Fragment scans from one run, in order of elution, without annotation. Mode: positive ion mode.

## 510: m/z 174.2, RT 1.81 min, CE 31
128.2 : 100
127.2 : 20
157.2 : 3

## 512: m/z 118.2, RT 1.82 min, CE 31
72.1 : 100

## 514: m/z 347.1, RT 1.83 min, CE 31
174.1 : 100
128.2 : 5

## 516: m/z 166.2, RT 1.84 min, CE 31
120.2 : 100

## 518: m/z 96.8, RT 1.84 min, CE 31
69.2 : 100
55.2 : 24
78.9 : 20

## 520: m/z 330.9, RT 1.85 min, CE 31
166.1 : 100
120.2 : 6

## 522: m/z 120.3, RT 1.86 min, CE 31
120.2 : 100
93.2 : 61
103.2 : 35
102.1 : 15
74.1 : 11
72.1 : 10
94.2 : 3
79.3 : 3
91.3 : 3

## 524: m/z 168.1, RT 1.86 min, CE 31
121.1 : 100
120.1 : 11
122.2 : 3
150.1 : 3

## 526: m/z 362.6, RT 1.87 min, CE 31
344.2 : 100
345.2 : 35
343.6 : 21
166.1 : 20
316.0 : 16
194.1 : 14
350.6 : 11
319.1 : 11
317.0 : 10
249.0 : 9

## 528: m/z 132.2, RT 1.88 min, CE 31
86.1 : 100

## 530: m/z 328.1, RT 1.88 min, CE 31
310.2 : 100

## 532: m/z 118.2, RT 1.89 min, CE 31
72.1 : 100

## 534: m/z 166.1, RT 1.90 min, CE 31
120.1 : 100

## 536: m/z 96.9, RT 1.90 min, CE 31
69.1 : 100
79.2 : 95
55.2 : 41
68.5 : 19
67.2 : 11

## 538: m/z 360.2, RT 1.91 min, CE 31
198.1 : 100
180.1 : 5
124.1 : 4

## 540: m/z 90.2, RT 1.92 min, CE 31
72.2 : 100
62.1 : 37
61.3 : 31
90.2 : 6
73.2 : 5
59.9 : 4
58.2 : 3

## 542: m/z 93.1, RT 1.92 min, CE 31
75.1 : 100
57.0 : 9

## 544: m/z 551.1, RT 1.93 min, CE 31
389.0 : 100
196.2 : 24
330.1 : 6
198.1 : 6
192.1 : 5

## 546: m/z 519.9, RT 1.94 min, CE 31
196.1 : 100
358.0 : 27

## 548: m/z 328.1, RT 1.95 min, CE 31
310.2 : 100

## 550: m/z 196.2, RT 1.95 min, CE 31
168.1 : 100
121.1 : 68
164.0 : 61
181.1 : 16
89.1 : 11
133.2 : 11
169.1 : 8
177.1 : 6
140.1 : 6
196.1 : 5

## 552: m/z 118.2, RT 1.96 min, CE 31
72.1 : 100

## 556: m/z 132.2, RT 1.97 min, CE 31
86.1 : 100

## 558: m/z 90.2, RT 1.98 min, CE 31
72.1 : 100
62.0 : 68
60.9 : 11

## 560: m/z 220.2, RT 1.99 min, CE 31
202.1 : 100
90.1 : 40
184.2 : 26
116.1 : 4
174.2 : 3

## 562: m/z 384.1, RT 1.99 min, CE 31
252.1 : 100
253.1 : 4

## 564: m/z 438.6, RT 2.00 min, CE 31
421.1 : 100
373.5 : 51
420.0 : 46
196.2 : 43
363.1 : 33
376.3 : 33
410.3 : 27
309.3 : 21
429.1 : 20
405.8 : 19

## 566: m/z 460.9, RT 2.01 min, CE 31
242.1 : 100
443.2 : 7

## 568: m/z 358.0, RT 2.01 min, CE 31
196.1 : 100
340.2 : 6
269.0 : 3

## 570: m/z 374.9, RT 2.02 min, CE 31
358.0 : 100
340.1 : 62
357.2 : 28

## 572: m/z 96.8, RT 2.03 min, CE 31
79.2 : 100
69.1 : 75
55.2 : 25
97.1 : 12
67.0 : 7

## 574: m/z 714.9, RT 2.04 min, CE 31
357.9 : 100
660.3 : 7
695.4 : 7
520.0 : 6
552.9 : 5
551.8 : 5
701.6 : 4
673.7 : 4
678.6 : 3
706.8 : 3

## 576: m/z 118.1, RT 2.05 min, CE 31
72.1 : 100

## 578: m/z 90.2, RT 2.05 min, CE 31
72.1 : 100
62.0 : 60
61.2 : 17
73.1 : 6
60.4 : 3

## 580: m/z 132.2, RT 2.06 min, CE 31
86.3 : 100

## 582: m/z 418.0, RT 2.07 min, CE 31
400.1 : 100
384.4 : 4

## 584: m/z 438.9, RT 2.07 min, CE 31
223.2 : 100
152.2 : 30
224.2 : 13
135.2 : 3
355.9 : 3

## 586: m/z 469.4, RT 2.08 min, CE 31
185.0 : 100
157.1 : 86
451.3 : 22
256.1 : 13
448.1 : 12
452.0 : 12
454.0 : 12
450.1 : 11
186.1 : 7
459.1 : 6

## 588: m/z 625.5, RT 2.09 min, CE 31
563.9 : 100
503.6 : 52
607.7 : 31
572.0 : 28
540.2 : 17
579.6 : 16
419.1 : 15
564.8 : 13
532.2 : 10
559.3 : 8

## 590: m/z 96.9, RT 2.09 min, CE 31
79.2 : 100
69.1 : 75
55.2 : 26
67.0 : 5

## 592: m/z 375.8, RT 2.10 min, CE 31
157.2 : 100
185.1 : 81
235.1 : 54
207.2 : 37
336.4 : 36
252.9 : 27
334.9 : 25
358.0 : 22
364.8 : 22
156.2 : 20

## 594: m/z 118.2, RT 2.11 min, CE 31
72.1 : 100

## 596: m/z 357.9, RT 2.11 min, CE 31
196.2 : 100
269.2 : 38
340.1 : 31
339.1 : 19
311.1 : 18
268.5 : 10
326.0 : 9
329.1 : 9
298.2 : 9
325.2 : 9

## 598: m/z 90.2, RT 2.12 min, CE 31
72.1 : 100
62.2 : 64
61.5 : 30
60.6 : 6
59.2 : 6
90.2 : 4

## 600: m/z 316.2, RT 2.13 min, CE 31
270.2 : 100
271.1 : 11

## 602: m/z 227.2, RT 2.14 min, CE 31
209.2 : 100
100.2 : 6

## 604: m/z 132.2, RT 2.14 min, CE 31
86.1 : 100

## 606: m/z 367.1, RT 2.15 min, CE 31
349.1 : 100
229.2 : 12
331.1 : 11
271.1 : 4

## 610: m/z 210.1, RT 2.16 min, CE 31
192.1 : 100
193.1 : 43
191.2 : 30

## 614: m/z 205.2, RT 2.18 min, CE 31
188.1 : 100

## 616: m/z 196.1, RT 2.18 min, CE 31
154.1 : 100
137.1 : 42
179.1 : 6

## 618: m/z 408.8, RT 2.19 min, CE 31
205.1 : 100
188.1 : 22

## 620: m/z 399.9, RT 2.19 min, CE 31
205.1 : 100
206.1 : 46
188.1 : 29
189.2 : 8
382.3 : 5
195.1 : 3

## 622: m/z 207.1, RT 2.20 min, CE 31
189.0 : 100
190.1 : 21

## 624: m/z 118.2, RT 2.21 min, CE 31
72.1 : 100

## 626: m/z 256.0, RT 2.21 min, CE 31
239.1 : 100

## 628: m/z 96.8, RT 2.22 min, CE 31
79.1 : 100
69.2 : 65
55.2 : 21
68.0 : 9
96.8 : 4

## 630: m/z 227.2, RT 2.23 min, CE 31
209.2 : 100
100.2 : 6
210.3 : 3

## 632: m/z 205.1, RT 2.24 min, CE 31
188.1 : 100

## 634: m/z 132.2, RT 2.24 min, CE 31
86.1 : 100

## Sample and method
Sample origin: Rattus norvegicus
Mass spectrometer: Thermo Q Exactive Orbitrap
This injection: method: positive mode, reversed phase C18-PFP; material: brain tissue; chromatography: Reversed phase; ACE Excel 2 C18-PFP (100 x 2.1mm, 2um)
Study: Cocaine administration and withdrawal
